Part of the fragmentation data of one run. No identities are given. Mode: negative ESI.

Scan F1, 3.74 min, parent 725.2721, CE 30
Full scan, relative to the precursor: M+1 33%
355.029 = 9, 643.290 = 100, 643.325 = 19,
665.264 = 89, 725.273 = 66

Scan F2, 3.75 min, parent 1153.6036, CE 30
1093.551 = 10, 1093.597 = 100

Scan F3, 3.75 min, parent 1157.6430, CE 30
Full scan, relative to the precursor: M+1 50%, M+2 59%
821.443 = 12, 1097.623 = 100, 1097.659 = 19,
1157.630 = 7

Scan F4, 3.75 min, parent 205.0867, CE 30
61.988 = 62, 162.018 = 100

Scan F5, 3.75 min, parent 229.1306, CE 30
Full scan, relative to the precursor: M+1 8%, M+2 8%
42.000 = 36, 59.016 = 13, 61.989 = 100,
112.089 = 58

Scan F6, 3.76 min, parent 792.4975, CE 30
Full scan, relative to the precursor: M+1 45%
61.988 = 1, 792.503 = 100

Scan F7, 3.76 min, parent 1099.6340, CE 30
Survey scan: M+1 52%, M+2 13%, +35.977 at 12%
61.987 = 1, 152.033 = 4, 559.184 = 13,
797.400 = 9, 843.405 = 3, 1099.644 = 100

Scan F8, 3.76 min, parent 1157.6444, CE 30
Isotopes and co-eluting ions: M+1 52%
795.360 = 15, 1097.569 = 11, 1097.605 = 42,
1097.635 = 100, 1097.668 = 5

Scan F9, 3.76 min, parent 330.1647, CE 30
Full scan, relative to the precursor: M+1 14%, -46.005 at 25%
61.993 = 97, 214.152 = 100, 300.148 = 24

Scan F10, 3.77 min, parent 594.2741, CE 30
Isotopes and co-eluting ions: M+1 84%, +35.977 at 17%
106.979 = 14, 261.995 = 31, 383.023 = 5,
467.233 = 6, 538.238 = 19, 594.281 = 100

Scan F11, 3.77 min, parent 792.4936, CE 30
241.022 = 1, 792.503 = 100

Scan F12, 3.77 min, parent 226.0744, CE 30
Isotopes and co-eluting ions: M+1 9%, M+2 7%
59.015 = 77, 79.958 = 48, 152.040 = 100

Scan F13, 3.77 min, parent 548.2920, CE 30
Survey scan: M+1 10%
152.996 = 52, 461.286 = 100

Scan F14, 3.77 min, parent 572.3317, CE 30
152.995 = 39, 485.264 = 100

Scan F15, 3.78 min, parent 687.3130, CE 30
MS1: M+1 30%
152.036 = 13, 271.176 = 34, 289.180 = 89,
397.133 = 21, 415.135 = 85, 415.155 = 64,
485.274 = 23, 567.164 = 50, 572.289 = 100

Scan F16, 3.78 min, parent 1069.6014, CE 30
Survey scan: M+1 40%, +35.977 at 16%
813.402 = 100

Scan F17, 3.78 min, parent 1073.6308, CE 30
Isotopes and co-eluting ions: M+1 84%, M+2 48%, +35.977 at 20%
819.401 = 3, 1073.628 = 100

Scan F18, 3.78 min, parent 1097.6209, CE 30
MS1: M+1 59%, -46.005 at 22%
224.451 = 6, 1097.625 = 100

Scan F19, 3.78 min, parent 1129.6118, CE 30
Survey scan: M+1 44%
559.194 = 7, 813.388 = 32, 813.426 = 40,
1069.581 = 100, 1069.604 = 27, 1069.629 = 68,
1069.684 = 27

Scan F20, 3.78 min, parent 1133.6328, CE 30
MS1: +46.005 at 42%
1073.587 = 17, 1073.631 = 100

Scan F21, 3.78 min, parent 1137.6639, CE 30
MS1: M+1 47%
1077.626 = 28, 1077.663 = 100, 1077.706 = 6

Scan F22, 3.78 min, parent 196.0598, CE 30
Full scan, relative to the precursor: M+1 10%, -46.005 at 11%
59.014 = 100

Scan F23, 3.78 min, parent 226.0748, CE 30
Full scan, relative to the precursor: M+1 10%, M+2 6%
59.014 = 85, 79.957 = 36, 152.039 = 100

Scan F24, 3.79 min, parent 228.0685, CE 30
59.014 = 50, 60.993 = 17, 79.957 = 100,
81.953 = 10, 106.981 = 29, 136.008 = 5,
154.031 = 43, 166.052 = 6

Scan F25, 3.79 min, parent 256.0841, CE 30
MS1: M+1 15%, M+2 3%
59.014 = 72, 78.986 = 12, 79.960 = 9,
80.966 = 35, 136.992 = 13, 182.050 = 100

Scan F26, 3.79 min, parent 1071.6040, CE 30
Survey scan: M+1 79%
814.405 = 9, 1071.611 = 100

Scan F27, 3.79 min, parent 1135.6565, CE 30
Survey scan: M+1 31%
1075.584 = 7, 1075.643 = 100

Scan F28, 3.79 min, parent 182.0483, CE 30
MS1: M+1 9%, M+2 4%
79.956 = 100, 80.963 = 50, 136.992 = 15

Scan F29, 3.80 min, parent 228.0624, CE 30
59.014 = 51, 60.994 = 19, 79.957 = 100,
81.953 = 20, 106.980 = 21, 136.008 = 8,
151.027 = 4, 152.040 = 4, 154.035 = 48,
166.056 = 5

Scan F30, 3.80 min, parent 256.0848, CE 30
59.015 = 69, 79.957 = 5, 80.965 = 26,
136.990 = 17, 182.047 = 100

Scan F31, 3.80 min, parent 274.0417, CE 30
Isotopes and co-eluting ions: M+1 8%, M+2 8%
78.872 = 4, 79.956 = 8, 106.981 = 100,
211.056 = 7

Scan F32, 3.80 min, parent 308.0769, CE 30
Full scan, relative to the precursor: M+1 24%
59.015 = 100, 141.016 = 29

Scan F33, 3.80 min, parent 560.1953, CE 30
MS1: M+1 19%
59.014 = 8, 152.038 = 68, 226.073 = 100

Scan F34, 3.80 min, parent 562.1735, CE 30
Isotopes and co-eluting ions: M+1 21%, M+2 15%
106.978 = 31, 152.040 = 36, 153.033 = 7,
154.034 = 14, 166.053 = 76, 184.065 = 15,
226.078 = 21, 228.053 = 100, 274.047 = 55

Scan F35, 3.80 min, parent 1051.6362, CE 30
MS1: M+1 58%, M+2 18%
541.169 = 4, 795.407 = 30, 797.404 = 14,
1051.643 = 100

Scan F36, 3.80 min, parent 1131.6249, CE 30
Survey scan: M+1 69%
559.175 = 6, 795.398 = 6, 1051.619 = 7,
1071.612 = 100

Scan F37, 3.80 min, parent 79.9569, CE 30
79.959 = 100

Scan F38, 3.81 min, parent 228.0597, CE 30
59.015 = 51, 60.993 = 12, 61.019 = 4,
79.957 = 100, 81.955 = 10, 106.980 = 43,
154.034 = 43

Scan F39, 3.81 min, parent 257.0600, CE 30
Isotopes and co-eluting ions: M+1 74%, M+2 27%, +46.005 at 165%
59.015 = 100, 60.019 = 17, 80.964 = 88,
94.029 = 84, 96.040 = 21, 136.994 = 25,
137.991 = 64, 152.069 = 27, 182.054 = 15,
183.060 = 44, 186.028 = 15

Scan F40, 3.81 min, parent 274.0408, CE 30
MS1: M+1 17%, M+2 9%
79.958 = 11, 106.980 = 100, 239.073 = 10

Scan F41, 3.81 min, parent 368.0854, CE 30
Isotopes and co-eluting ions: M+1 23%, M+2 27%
59.014 = 34, 157.034 = 17, 201.023 = 100

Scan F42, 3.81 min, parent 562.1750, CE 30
106.980 = 26, 152.037 = 19, 166.056 = 100,
184.057 = 12, 184.072 = 15, 226.076 = 29,
228.051 = 68, 228.065 = 10, 274.039 = 35

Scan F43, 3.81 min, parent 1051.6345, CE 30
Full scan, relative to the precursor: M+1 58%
541.167 = 4, 559.168 = 2, 795.379 = 2,
795.411 = 5, 797.409 = 4, 797.449 = 3,
813.402 = 1, 815.433 = 4, 1051.646 = 100

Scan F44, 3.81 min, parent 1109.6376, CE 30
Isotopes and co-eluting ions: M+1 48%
1049.625 = 100, 1049.695 = 5

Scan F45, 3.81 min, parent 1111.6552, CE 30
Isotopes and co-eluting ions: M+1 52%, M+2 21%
1051.644 = 100

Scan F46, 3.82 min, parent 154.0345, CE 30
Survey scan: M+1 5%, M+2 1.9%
81.953 = 100

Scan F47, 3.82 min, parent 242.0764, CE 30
61.989 = 100

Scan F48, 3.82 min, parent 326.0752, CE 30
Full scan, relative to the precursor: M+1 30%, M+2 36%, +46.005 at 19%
59.014 = 7, 115.024 = 24, 159.013 = 100

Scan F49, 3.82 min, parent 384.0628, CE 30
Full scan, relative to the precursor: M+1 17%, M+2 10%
59.015 = 14, 173.014 = 23, 217.003 = 100

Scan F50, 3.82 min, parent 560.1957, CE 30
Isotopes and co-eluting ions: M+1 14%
59.015 = 4, 152.036 = 54, 226.072 = 100

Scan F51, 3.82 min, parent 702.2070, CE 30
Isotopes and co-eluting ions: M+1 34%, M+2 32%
201.021 = 100, 201.035 = 19

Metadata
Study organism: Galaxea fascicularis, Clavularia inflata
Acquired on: ABI Sciex 6600 TripleTOF
Material: whole coral holobiont
Method: HILIC, negative mode
Time: 72 h
Treatment: heat stress (33 °C)
This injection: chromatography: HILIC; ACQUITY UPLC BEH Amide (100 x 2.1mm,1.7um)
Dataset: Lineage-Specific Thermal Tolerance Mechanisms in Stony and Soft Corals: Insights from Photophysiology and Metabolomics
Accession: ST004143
